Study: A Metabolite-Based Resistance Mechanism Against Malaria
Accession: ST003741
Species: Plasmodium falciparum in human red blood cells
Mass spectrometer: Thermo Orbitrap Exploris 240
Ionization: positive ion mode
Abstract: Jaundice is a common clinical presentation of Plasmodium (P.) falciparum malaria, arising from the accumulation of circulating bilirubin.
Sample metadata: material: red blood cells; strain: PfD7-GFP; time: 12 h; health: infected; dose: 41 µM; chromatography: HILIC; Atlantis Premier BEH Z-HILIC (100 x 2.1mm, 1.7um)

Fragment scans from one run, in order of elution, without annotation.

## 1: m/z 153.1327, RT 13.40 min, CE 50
strong (>30%): 89.0975
medium (5-30%): 136.1063
weak (<5%): 153.1339

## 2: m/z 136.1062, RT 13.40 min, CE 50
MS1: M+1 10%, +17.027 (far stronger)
strong (>30%): 89.0974
medium (5-30%): 136.1061
weak (<5%): 81.0290

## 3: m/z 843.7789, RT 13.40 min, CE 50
strong (>30%): 110.0711 123.7646 129.1030 137.6990 171.5694 228.4204 268.1419

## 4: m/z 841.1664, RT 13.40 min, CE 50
strong (>30%): 110.0714 671.1435
medium (5-30%): 189.0782

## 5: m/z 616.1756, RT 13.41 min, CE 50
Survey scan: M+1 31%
strong (>30%): 497.1427 498.1483 557.1624 616.1763
medium (5-30%): 191.0187

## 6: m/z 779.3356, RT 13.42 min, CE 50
strong (>30%): 445.2620 490.3118 559.8151 657.1676

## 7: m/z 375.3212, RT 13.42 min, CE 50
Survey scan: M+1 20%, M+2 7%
strong (>30%): 94.0178 202.9675 234.1214 367.2894

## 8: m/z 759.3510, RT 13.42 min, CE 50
strong (>30%): 84.1871 89.1195 228.4274

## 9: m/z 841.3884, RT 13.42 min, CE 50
strong (>30%): 110.0712 427.3834
medium (5-30%): 87.9672 275.1786

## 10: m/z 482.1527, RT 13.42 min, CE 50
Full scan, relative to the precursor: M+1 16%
strong (>30%): 64.0112 89.0597 321.6603

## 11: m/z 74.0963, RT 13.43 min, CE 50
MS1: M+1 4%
strong (>30%): 74.0964
medium (5-30%): 46.0651

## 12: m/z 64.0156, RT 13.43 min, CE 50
strong (>30%): 48.4354 51.8783 60.8159

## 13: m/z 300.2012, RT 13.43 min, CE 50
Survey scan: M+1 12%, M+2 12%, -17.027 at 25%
strong (>30%): 61.5809 78.9110 144.9870

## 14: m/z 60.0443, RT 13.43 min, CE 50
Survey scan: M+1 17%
strong (>30%): 43.0178 60.0443
weak (<5%): 42.0337

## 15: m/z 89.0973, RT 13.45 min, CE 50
strong (>30%): 89.0975
medium (5-30%): 59.0594 66.0458 68.9190

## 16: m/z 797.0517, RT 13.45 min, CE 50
strong (>30%): 84.0805 86.0964 110.0714 120.1484 672.0741

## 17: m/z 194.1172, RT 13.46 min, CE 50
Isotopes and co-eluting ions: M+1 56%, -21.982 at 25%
strong (>30%): 135.0441 194.1176
medium (5-30%): 58.0651 107.0492 166.1424

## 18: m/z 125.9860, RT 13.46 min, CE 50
strong (>30%): 40.5263 41.2127 45.7608 52.8826 79.4236 105.2397 108.0440 124.4097

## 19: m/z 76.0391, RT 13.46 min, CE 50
strong (>30%): 53.7763 76.0395

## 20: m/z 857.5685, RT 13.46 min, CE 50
strong (>30%): 868.2121 909.4814 4485.4282

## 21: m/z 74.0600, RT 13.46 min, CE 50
strong (>30%): 46.0651
medium (5-30%): 74.0601

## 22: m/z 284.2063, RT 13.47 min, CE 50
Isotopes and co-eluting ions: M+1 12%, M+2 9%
strong (>30%): 55.2112 55.8900 75.3788

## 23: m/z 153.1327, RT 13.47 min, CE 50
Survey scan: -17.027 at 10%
strong (>30%): 89.0974
medium (5-30%): 68.3361 109.2821 110.8031 136.1070

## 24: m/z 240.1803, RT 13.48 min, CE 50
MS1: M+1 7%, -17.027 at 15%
strong (>30%): 118.1528 123.1167 139.8218 170.1697

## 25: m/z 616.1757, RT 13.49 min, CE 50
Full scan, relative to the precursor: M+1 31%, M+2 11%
strong (>30%): 497.1429 498.1476 557.1556 616.1733
medium (5-30%): 212.8658 468.1046 556.4604

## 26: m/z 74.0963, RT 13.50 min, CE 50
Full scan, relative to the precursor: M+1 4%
strong (>30%): 74.0964
medium (5-30%): 46.0651

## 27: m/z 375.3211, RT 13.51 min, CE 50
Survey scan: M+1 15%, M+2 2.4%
strong (>30%): 50.8839 51.5673 56.2366 208.9063 358.3615

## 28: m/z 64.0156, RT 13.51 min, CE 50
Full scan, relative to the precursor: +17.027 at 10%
strong (>30%): 45.6452 59.4510

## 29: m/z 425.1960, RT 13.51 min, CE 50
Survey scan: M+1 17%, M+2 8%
strong (>30%): 73.6308 88.5255 104.7693 219.0703 278.1459 289.1893

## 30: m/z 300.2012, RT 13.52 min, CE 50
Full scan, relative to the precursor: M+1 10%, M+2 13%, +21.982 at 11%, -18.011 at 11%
strong (>30%): 53.6398 60.7762 63.3120 66.4200 66.6258 78.6045 80.3014 165.5373 175.4286

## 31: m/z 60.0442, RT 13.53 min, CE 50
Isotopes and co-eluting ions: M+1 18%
strong (>30%): 43.0178 60.0443
weak (<5%): 42.0337 42.0396 52.9241

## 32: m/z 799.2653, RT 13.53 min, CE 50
strong (>30%): 84.0807 110.0715 120.0809 611.0182

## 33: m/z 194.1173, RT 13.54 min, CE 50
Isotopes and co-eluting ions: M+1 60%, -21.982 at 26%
strong (>30%): 58.0651 135.0440 194.1177
medium (5-30%): 46.9110 107.0495

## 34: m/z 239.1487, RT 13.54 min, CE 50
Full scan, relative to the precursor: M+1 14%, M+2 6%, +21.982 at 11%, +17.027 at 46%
strong (>30%): 89.0596

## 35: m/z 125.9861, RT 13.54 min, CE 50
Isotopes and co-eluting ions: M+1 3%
strong (>30%): 41.8638 52.4697 72.1031 74.5415 108.0446

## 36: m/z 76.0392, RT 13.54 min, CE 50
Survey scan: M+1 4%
strong (>30%): 72.0113 76.0392

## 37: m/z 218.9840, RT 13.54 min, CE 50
strong (>30%): 65.0386 93.0338 121.0289 139.0380 154.9415 182.7803
medium (5-30%): 81.0376

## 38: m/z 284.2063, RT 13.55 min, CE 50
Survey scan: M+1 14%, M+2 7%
strong (>30%): 53.0140 60.4694 65.8704 91.5666 104.4964 105.8298 126.0793 128.2513 276.2763

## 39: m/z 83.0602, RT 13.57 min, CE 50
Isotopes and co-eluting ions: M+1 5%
strong (>30%): 42.0338 83.0603

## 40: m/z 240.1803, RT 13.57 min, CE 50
strong (>30%): 53.1346 55.4261 64.9728 74.1765 151.1018

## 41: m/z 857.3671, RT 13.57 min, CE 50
strong (>30%): 588.6105 766.6547

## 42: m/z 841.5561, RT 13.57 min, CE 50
strong (>30%): 402.9994 412.7064 429.2502 448.0304 448.4738 450.4974 489.0257 504.1332 510.0201 515.2568 523.0889 524.5587 524.6550 538.9095 555.7236 565.5671 569.8570 596.1219 638.7049 654.0449 714.9286 787.4014

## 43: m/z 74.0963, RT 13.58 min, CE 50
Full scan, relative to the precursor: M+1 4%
strong (>30%): 74.0964
medium (5-30%): 46.0651

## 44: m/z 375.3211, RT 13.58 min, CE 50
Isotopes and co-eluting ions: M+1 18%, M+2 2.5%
strong (>30%): 54.7238 92.7957 155.6834 190.2847

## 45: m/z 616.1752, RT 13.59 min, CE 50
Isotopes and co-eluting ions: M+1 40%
strong (>30%): 497.1438 498.1519 557.1573 616.1769
medium (5-30%): 154.8284 161.0157 264.3033

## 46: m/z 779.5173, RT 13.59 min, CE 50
strong (>30%): 751.7350

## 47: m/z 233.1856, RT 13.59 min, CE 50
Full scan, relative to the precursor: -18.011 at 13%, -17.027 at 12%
strong (>30%): 63.6896 66.7218 195.0421

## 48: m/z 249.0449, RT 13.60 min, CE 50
strong (>30%): 77.0276 79.0601 124.0195 203.0359 224.9371

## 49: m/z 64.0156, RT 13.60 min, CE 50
strong (>30%): 57.3328

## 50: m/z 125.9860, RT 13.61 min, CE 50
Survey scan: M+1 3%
strong (>30%): 43.0198 45.7950 73.6654 108.0448
medium (5-30%): 49.6481 81.4774

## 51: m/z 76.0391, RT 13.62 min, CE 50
strong (>30%): 41.3547 41.4817 44.4225 76.0393

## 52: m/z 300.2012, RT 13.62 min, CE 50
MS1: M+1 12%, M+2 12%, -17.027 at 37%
strong (>30%): 60.9927 128.1332 181.2151 182.0258

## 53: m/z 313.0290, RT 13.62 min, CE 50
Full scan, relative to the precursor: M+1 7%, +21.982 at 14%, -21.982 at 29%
strong (>30%): 66.2024 72.6717 260.8538

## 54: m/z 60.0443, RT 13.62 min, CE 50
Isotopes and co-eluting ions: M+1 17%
strong (>30%): 43.0178 60.0443
weak (<5%): 42.0338 46.5184

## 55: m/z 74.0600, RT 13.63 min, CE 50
strong (>30%): 46.0651
medium (5-30%): 74.0601

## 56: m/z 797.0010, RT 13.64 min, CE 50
strong (>30%): 84.0804 86.0963 95.0297 110.0712 159.0901 244.0854 244.1553 250.2730 328.0332

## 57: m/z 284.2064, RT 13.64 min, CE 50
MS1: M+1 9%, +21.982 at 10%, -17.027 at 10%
strong (>30%): 52.1414 61.8671 90.8143

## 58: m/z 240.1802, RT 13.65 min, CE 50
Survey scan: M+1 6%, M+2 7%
strong (>30%): 56.5517 59.0896 93.9792

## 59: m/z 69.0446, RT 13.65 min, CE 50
strong (>30%): 69.0447
medium (5-30%): 45.7843

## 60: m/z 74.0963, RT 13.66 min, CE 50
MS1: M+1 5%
strong (>30%): 74.0964
medium (5-30%): 46.0651

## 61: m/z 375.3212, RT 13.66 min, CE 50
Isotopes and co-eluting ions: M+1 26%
strong (>30%): 75.0795 212.0625 227.8856 287.6604

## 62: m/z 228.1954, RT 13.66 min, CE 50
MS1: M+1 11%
strong (>30%): 81.0698

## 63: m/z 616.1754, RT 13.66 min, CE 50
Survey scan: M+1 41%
strong (>30%): 497.1438 498.1492 557.1608 616.1736
medium (5-30%): 196.8171 217.0932
